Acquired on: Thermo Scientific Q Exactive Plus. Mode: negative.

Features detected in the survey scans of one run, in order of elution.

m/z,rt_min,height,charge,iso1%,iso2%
243.1966,13.49,1.1e6,1,13,-
247.1704,13.49,7.2e5,1,17,-
699.1642,13.49,6.5e5,-,-,-
738.1752,13.49,5.5e5,1,29,-
716.1549,13.49,2.7e5,1,30,-
405.2647,13.49,1.3e5,-,-,-
311.1840,13.49,9.3e4,-,-,-
436.2833,13.50,1.0e6,1,25,-
789.1930,13.50,9.9e5,1,26,5
543.3365,13.50,2.1e5,1,31,-
809.2165,13.50,1.1e5,-,-,-
523.3485,13.50,8.8e4,-,-,-
347.2440,13.51,4.4e5,1,21,-
391.2703,13.51,3.8e5,1,24,-
435.2965,13.51,2.5e5,-,-,-
564.3727,13.51,1.9e5,1,38,-
479.3223,13.51,1.7e5,-,-,-
291.1967,13.51,1.5e5,-,-,-
293.2124,13.51,9.0e4,-,-,-
462.1806,13.51,8.9e4,1,35,-
763.1991,13.52,4.1e5,-,-,-
481.3536,13.52,3.8e5,1,30,-
802.2112,13.52,3.4e5,1,32,-
780.1904,13.52,1.7e5,-,-,-
639.3959,13.52,9.4e4,-,-,-
853.2320,13.53,4.8e5,1,32,6
328.2494,13.53,2.4e5,-,-,-
892.2453,13.53,2.4e5,1,34,-
870.2232,13.53,1.6e5,1,31,-
469.3321,13.53,1.5e5,1,27,-
495.2787,13.53,1.3e5,-,-,-
597.1326,13.54,4.6e5,1,21,6
636.1430,13.54,1.1e5,-,-,-
373.0451,13.56,5.7e5,1,27,15
307.1223,13.56,2.7e5,1,12,-
827.2132,13.56,2.4e5,-,-,-
866.2501,13.56,2.4e5,1,33,-
956.2431,13.56,1.4e5,1,36,-
844.2289,13.56,1.2e5,-,-,-
313.2384,13.56,8.6e4,-,-,-
917.2480,13.56,3.2e5,1,31,-
276.1969,13.56,1.7e5,-,-,-
934.2392,13.56,1.1e5,1,29,-
437.3121,13.56,9.5e4,-,-,-
365.2309,13.58,2.1e5,1,20,-
661.1451,13.59,7.6e5,1,25,-
700.1559,13.59,2.9e5,1,25,-
981.2458,13.59,1.7e5,1,33,-
891.2537,13.59,1.6e5,-,-,-
930.2667,13.59,1.5e5,1,37,-
678.1354,13.59,1.5e5,-,-,-
908.2451,13.59,9.6e4,-,-,-
328.2494,13.60,9.2e5,1,20,-
481.2993,13.60,4.1e5,1,30,4
645.0262,13.60,1.5e5,1,20,54
144.9235,13.60,6.8e5,-,-,-
84.0090,13.60,5.9e5,-,-,-
538.1788,13.60,4.4e5,1,39,16
435.1516,13.60,1.5e5,1,30,-
725.1576,13.62,9.3e5,1,25,4
764.1908,13.62,4.1e5,1,30,-
742.1479,13.62,2.1e5,1,22,-
287.9714,13.62,2.0e5,-,-,-
219.9840,13.62,1.6e5,-,-,-
366.2650,13.62,1.2e5,-,-,-
355.9585,13.62,1.0e5,-,-,-
955.2521,13.62,9.4e4,-,-,-
285.2436,13.62,7.2e5,1,18,-
523.3641,13.62,2.8e5,1,34,-
298.2025,13.62,8.7e4,-,-,-
507.3150,13.63,1.9e5,-,-,-
709.0385,13.63,1.0e5,1,20,70
789.1927,13.64,6.8e5,1,26,4
351.2541,13.64,4.1e5,1,21,-
828.2047,13.64,3.3e5,1,32,7
234.1500,13.64,2.1e5,1,16,-
806.1833,13.64,2.0e5,1,28,-
499.3098,13.65,5.1e5,1,32,-
505.3018,13.65,1.8e5,1,29,-
144.9234,13.66,5.7e5,-,-,-
462.2988,13.66,1.2e5,1,25,-
853.2317,13.67,4.3e5,1,30,6
892.2450,13.67,2.4e5,1,36,8
870.2228,13.67,1.6e5,1,30,-
316.9476,13.67,1.2e5,-,-,-
469.2264,13.68,8.4e4,1,28,-
271.2279,13.69,1.2e5,1,18,-
269.2123,13.69,8.9e4,1,18,-
917.2482,13.70,3.2e5,1,31,6
956.2431,13.70,1.7e5,1,35,-
934.2393,13.70,1.3e5,1,32,-
495.2787,13.71,1.8e5,1,32,-
248.9605,13.72,2.3e5,-,-,-
645.3255,13.72,1.9e5,1,37,8
981.2457,13.72,1.9e5,1,31,8
243.1966,13.72,1.3e5,-,-,-
475.3433,13.72,1.1e5,1,28,-
1020.2581,13.72,1.1e5,1,33,-
553.3175,13.72,1.0e5,1,33,-
257.2124,13.74,4.4e5,1,16,-
165.0408,13.75,2.2e5,-,-,-
683.4738,13.75,1.5e5,1,45,10
151.9965,13.76,2.8e5,-,-,-
180.9732,13.76,2.1e5,-,-,-
1045.2608,13.76,1.4e5,1,41,8
891.2537,13.76,8.3e4,-,-,-
173.9785,13.77,1.7e5,-,-,-
326.9823,13.77,1.3e5,1,10,-
1109.2546,13.77,1.1e5,1,33,-
295.2278,13.78,2.9e5,1,18,-
747.5657,13.78,1.0e5,-,-,-
955.2517,13.78,9.3e4,-,-,-
551.3049,13.79,1.9e5,1,36,-
432.2787,13.80,1.2e5,1,25,-
298.0057,13.82,1.4e5,-,-,-
311.2017,13.83,1.1e6,1,22,-
317.2333,13.83,2.2e5,1,18,-
325.1995,13.83,1.1e5,-,-,-
361.2596,13.84,4.6e5,1,19,-
537.3280,13.84,3.1e5,1,28,-
576.3387,13.84,1.1e5,1,26,-
449.3119,13.85,2.2e5,-,-,-
493.3374,13.85,1.7e5,1,31,-
537.3630,13.85,1.0e5,1,31,-
342.2650,13.86,7.5e5,1,20,-
301.1659,13.86,7.3e5,1,11,6
656.2505,13.86,5.0e5,1,49,22
337.1428,13.86,3.9e5,1,16,43
405.2856,13.86,3.8e5,1,23,-
478.2937,13.86,1.0e5,-,-,-
475.0704,13.86,1.0e5,1,21,26
401.0910,13.86,9.1e4,-,-,-
427.2812,13.86,9.0e4,1,24,-
450.2989,13.86,8.9e4,-,-,-
853.2317,13.86,8.6e4,1,22,-
384.0883,13.86,8.4e4,-,-,-
249.1496,13.88,1.0e5,-,-,-
917.2477,13.88,8.5e4,1,31,-
560.3590,13.89,1.1e5,-,-,-
543.3313,13.89,1.1e5,1,27,-
462.1804,13.90,1.7e5,1,30,-
251.9481,13.90,1.6e5,-,-,-
446.3273,13.90,1.4e5,1,29,-
84.9907,13.90,7.4e5,-,-,-
152.9781,13.90,2.2e5,-,-,-
353.2121,13.91,5.9e5,1,25,-
356.1865,13.91,1.9e5,-,-,-
569.3327,13.92,1.3e5,-,-,-
474.2446,13.93,2.0e5,-,-,-
342.2109,13.93,1.2e5,-,-,-
108.0065,13.93,9.2e4,-,-,-
399.1839,13.94,7.4e5,1,26,-
365.2694,13.94,3.9e5,1,19,-
689.4940,13.94,2.4e5,1,48,-
413.0942,13.94,2.1e5,1,20,-
412.3432,13.94,2.0e5,-,-,-
362.2549,13.94,1.9e5,-,-,-
382.1810,13.94,1.7e5,-,-,-
357.2179,13.94,1.6e5,-,-,-
535.4003,13.94,1.2e5,1,33,-
440.1866,13.94,9.3e4,-,-,-
384.2754,13.95,7.2e5,1,22,-
406.2573,13.95,4.3e5,1,26,-
101.9336,13.95,3.0e5,-,-,-
453.2619,13.95,2.6e5,1,18,-
421.2958,13.95,2.5e5,1,20,-
525.3069,13.95,1.7e5,1,35,-
386.2915,13.95,1.3e5,-,-,-
384.2362,13.95,9.6e4,-,-,-
505.2238,13.96,2.4e5,1,29,-
433.2955,13.98,4.0e5,1,31,-
435.2337,13.98,3.0e5,1,22,-
481.2803,13.98,2.5e5,1,33,-
521.3303,13.98,2.2e5,1,36,-
451.3276,13.98,1.1e5,-,-,-
389.2694,13.99,9.3e5,1,27,-
474.2858,13.99,9.8e4,-,-,-
269.2122,14.00,1.4e5,-,-,-
324.2177,14.00,1.4e5,1,19,-
146.9385,14.01,1.3e5,-,-,-
89.0244,14.03,4.1e5,-,-,-
437.2541,14.03,3.7e5,1,24,-
407.2913,14.03,3.0e5,1,25,5
190.9284,14.03,2.2e5,-,-,-
180.9731,14.03,1.9e5,-,-,-
480.3091,14.03,1.6e5,1,21,-
358.2516,14.03,1.3e5,1,27,31
309.1740,14.03,7.9e5,1,16,-
248.9604,14.03,1.8e5,1,6,-
251.9480,14.03,1.5e5,-,-,-
212.9371,14.03,1.1e5,-,-,-
113.9888,14.03,8.4e4,-,-,-
173.9261,14.03,8.4e4,-,-,-
316.9473,14.03,8.4e4,-,-,-
326.2336,14.06,4.4e5,-,-,-
451.3278,14.06,1.8e5,1,26,-
324.2180,14.06,1.3e5,-,-,-
659.3692,14.06,8.5e4,-,-,-
365.2308,14.08,7.7e5,1,20,-
343.2489,14.08,6.5e5,1,22,-
397.1686,14.08,6.0e5,1,26,-
393.2282,14.08,4.1e5,1,24,-
333.2202,14.08,2.3e5,-,-,-
433.2182,14.08,2.0e5,1,21,-
257.2124,14.08,1.1e5,-,-,-
443.1735,14.08,8.5e4,1,26,43
335.2174,14.08,8.5e4,-,-,-
295.2278,14.09,1.1e5,1,18,90
101.9808,14.11,3.3e5,-,-,-
339.2150,14.11,2.4e5,1,20,-
319.2276,14.11,1.5e5,1,24,-
378.2260,14.11,1.1e5,1,23,-
326.2335,14.13,3.5e5,1,22,-
185.9495,14.13,8.4e4,-,-,-
152.9781,14.14,1.9e5,-,-,-
173.9784,14.14,1.7e5,-,-,-
287.9713,14.14,1.7e5,-,-,-
326.9822,14.14,1.2e5,1,10,-
355.9582,14.14,8.4e4,-,-,-
349.2019,14.15,6.2e5,1,22,-
219.9839,14.15,1.5e5,-,-,-
220.1468,14.17,5.5e5,1,16,-
375.2750,14.17,1.2e5,1,21,-
378.2260,14.18,6.4e5,1,20,5
356.2441,14.18,4.2e5,1,22,-
543.4628,14.18,3.4e5,1,37,-
407.2025,14.18,2.4e5,1,16,-
317.2331,14.18,2.3e5,1,17,-
639.4484,14.18,2.0e5,1,34,-
371.1529,14.18,1.4e5,-,-,-
446.2133,14.18,1.3e5,1,21,-
419.3011,14.18,1.2e5,1,19,-
356.2053,14.18,1.1e5,-,-,-
565.4448,14.18,1.0e5,-,-,-
369.2432,14.18,9.1e4,-,-,-
491.3375,14.18,9.1e4,1,32,-
307.2044,14.18,8.8e4,-,-,-
311.2202,14.18,8.2e4,-,-,-
463.3276,14.19,8.5e4,1,24,-
373.1631,14.21,8.0e5,1,19,-
507.3690,14.21,3.2e5,1,34,-
461.3633,14.21,1.6e5,1,28,-
577.4104,14.21,9.3e4,-,-,-
412.1740,14.21,3.3e5,1,21,-
99.9258,14.21,2.8e5,-,-,-
351.1813,14.21,1.5e5,-,-,-
441.1505,14.21,1.2e5,1,20,-
89.0244,14.22,3.9e5,-,-,-
235.9261,14.22,1.4e5,-,-,-
173.9261,14.22,9.5e4,-,-,-
477.3430,14.24,5.7e5,1,27,-
516.3539,14.24,2.2e5,1,32,7
298.0056,14.24,2.0e5,-,-,-
483.2727,14.24,2.1e5,1,27,5
523.3637,14.25,2.8e5,1,33,6
488.3014,14.27,2.5e5,1,33,-
471.2725,14.27,1.4e5,1,36,-
562.3745,14.27,1.1e5,1,36,-
510.2832,14.27,9.8e4,-,-,-
313.2748,14.27,2.6e5,1,21,-
283.2277,14.27,1.4e5,1,17,-
464.3144,14.29,4.3e5,1,24,4
521.3326,14.29,2.3e5,1,30,-
560.3436,14.29,1.5e5,1,31,-
326.2701,14.29,1.2e5,1,20,-
124.0015,14.30,9.7e5,-,-,-
84.9907,14.30,8.1e5,-,-,-
191.0074,14.30,5.0e5,-,-,-
101.9808,14.30,3.8e5,-,-,-
356.1867,14.30,1.8e5,1,21,-
258.9948,14.30,1.2e5,-,-,-
524.2992,14.30,1.2e5,1,29,-
482.3025,14.31,5.6e5,1,12,-
212.9371,14.31,1.4e5,-,-,-
413.3385,14.31,1.4e5,1,25,-
452.3493,14.31,8.8e4,1,32,-
519.2397,14.32,1.7e5,1,38,-
495.2964,14.32,9.7e4,1,28,16
151.9964,14.32,2.7e5,-,-,-
572.3372,14.32,1.4e5,1,34,-
377.2727,14.33,1.3e5,-,-,-
606.2411,14.33,1.2e5,1,42,15
509.3848,14.33,9.0e4,1,39,-
106.0410,14.36,6.5e5,-,-,-
99.9258,14.36,3.0e5,-,-,-
419.2801,14.36,1.2e5,1,27,-
377.1424,14.36,9.0e4,-,-,-
297.2434,14.37,1.9e5,1,21,-
344.2806,14.38,1.1e5,-,-,-
589.3029,14.39,1.7e5,1,35,-
451.2700,14.39,1.2e5,1,23,-
351.2028,14.40,5.7e5,1,17,8
305.1973,14.40,9.5e4,-,-,-
547.3486,14.42,3.5e5,1,29,7
586.3593,14.42,1.7e5,1,37,-
356.2441,14.43,3.5e5,1,25,-
339.2151,14.43,3.3e5,1,18,-
378.2260,14.43,2.5e5,1,21,-
340.2855,14.43,1.6e5,1,21,-
623.4158,14.44,5.1e5,1,40,9
407.2436,14.46,1.2e5,1,30,-
353.2308,14.47,7.8e5,1,21,2
106.0409,14.47,7.5e5,-,-,-
392.2417,14.47,3.9e5,1,21,3
370.2596,14.47,3.8e5,1,22,3
571.4939,14.47,1.3e5,1,33,-
331.2489,14.47,1.2e5,1,24,-
421.2182,14.47,1.1e5,1,22,-
621.5206,14.51,4.4e5,1,41,9
101.9337,14.51,3.4e5,-,-,-
101.9808,14.51,2.6e5,-,-,-
327.2328,14.51,2.6e5,1,22,-
589.3028,14.51,2.1e5,-,-,-
352.2856,14.51,1.2e5,1,16,-
512.3227,14.51,1.0e5,1,36,-
106.0410,14.51,4.0e5,-,-,-
487.1130,14.51,1.3e5,1,34,21
473.3118,14.51,1.3e5,1,28,-
526.1239,14.51,9.3e4,1,33,19
582.5099,14.54,6.0e5,1,40,-
327.2904,14.55,5.7e5,1,19,3
439.3539,14.55,1.1e5,1,23,-
366.3011,14.55,8.5e4,1,29,-
370.2960,14.55,4.6e5,1,22,-
386.2910,14.55,1.2e5,1,19,-
417.3007,14.58,5.5e5,1,29,4
353.2001,14.58,3.8e5,1,19,4
388.2855,14.58,2.6e5,1,30,-
163.1125,14.59,2.3e5,-,-,-
212.9370,14.59,1.2e5,-,-,-
424.2489,14.59,9.7e4,1,30,-
297.2434,14.59,9.5e4,1,21,-
251.9480,14.61,2.6e5,-,-,-
473.3119,14.62,2.1e5,1,32,-
549.2866,14.62,3.1e5,1,32,6
588.2973,14.62,2.7e5,-,-,-
327.2903,14.62,2.6e5,1,22,-
566.3153,14.62,2.2e5,1,31,8
512.3223,14.62,1.2e5,1,30,9
106.0409,14.64,4.6e5,-,-,-
101.9336,14.64,3.6e5,-,-,-
354.3013,14.64,3.1e5,1,26,-
426.3013,14.64,1.7e5,1,30,-
202.9083,14.64,1.7e5,-,-,-
106.0410,14.69,1.0e6,-,-,-
101.9808,14.70,2.3e5,-,-,-
491.3588,14.71,2.2e5,1,23,-
392.3169,14.71,2.0e5,1,27,-
530.3698,14.71,9.1e4,1,38,-
106.0410,14.75,8.9e5,-,-,-
101.9808,14.75,3.6e5,-,-,-
196.0363,14.75,1.9e5,1,9,-
169.0254,14.77,8.7e5,1,7,1
341.1424,14.77,2.9e5,1,19,-
270.9426,14.77,2.2e5,-,-,-
139.9445,14.77,1.6e5,-,-,-
360.1165,14.77,9.9e4,-,-,-
116.9208,14.77,7.0e5,-,-,-
98.9391,14.77,3.0e5,-,-,-
101.9336,14.79,7.3e5,1,6,-
455.3526,14.79,7.1e5,1,33,5
501.3583,14.79,4.9e5,1,37,7
134.8946,14.79,3.2e5,-,-,-
667.4787,14.79,2.7e5,1,42,12
523.3403,14.79,2.5e5,1,33,7
933.7486,14.79,2.0e5,1,75,-
380.1604,14.79,1.3e5,-,-,-
1077.8547,14.79,9.4e4,1,82,-
591.4628,14.79,8.8e4,1,33,-
398.1319,14.79,8.4e4,1,27,24
106.0409,14.80,5.9e5,-,-,-
231.9316,14.80,5.7e5,-,-,-
117.9285,14.80,3.5e5,1,8,-
285.2434,14.80,2.0e5,1,22,-
114.9340,14.80,1.6e5,-,-,-
83.0251,14.80,1.2e5,-,-,-
187.9418,14.80,1.1e5,-,-,-
118.9267,14.80,8.5e4,-,-,-
183.9343,14.82,1.0e6,1,2,1
369.2044,14.82,3.0e5,1,23,-
146.9659,14.82,1.6e5,-,-,-
433.3448,14.82,1.2e5,1,22,-
184.9343,14.82,1.1e5,1,10,10
136.8915,14.82,8.7e4,-,-,-
116.9209,14.83,6.4e5,-,-,-
124.0015,14.85,5.1e5,-,-,-
301.2170,14.85,3.9e5,1,22,-
101.9807,14.85,2.5e5,-,-,-
191.0074,14.85,2.5e5,-,-,-
391.2618,14.85,8.7e4,1,29,32
475.3425,14.88,4.7e5,1,32,5
397.2262,14.88,2.7e5,1,20,5
429.1946,14.88,2.6e5,1,28,-
84.9908,14.88,2.4e5,-,-,-
365.2460,14.88,2.2e5,1,16,37
279.2327,14.88,1.1e5,1,20,-
132.8678,14.88,1.0e5,-,-,-
325.1841,14.89,1.1e6,1,19,5
379.1579,14.89,6.0e5,-,-,-
101.9337,14.89,5.7e5,-,-,-
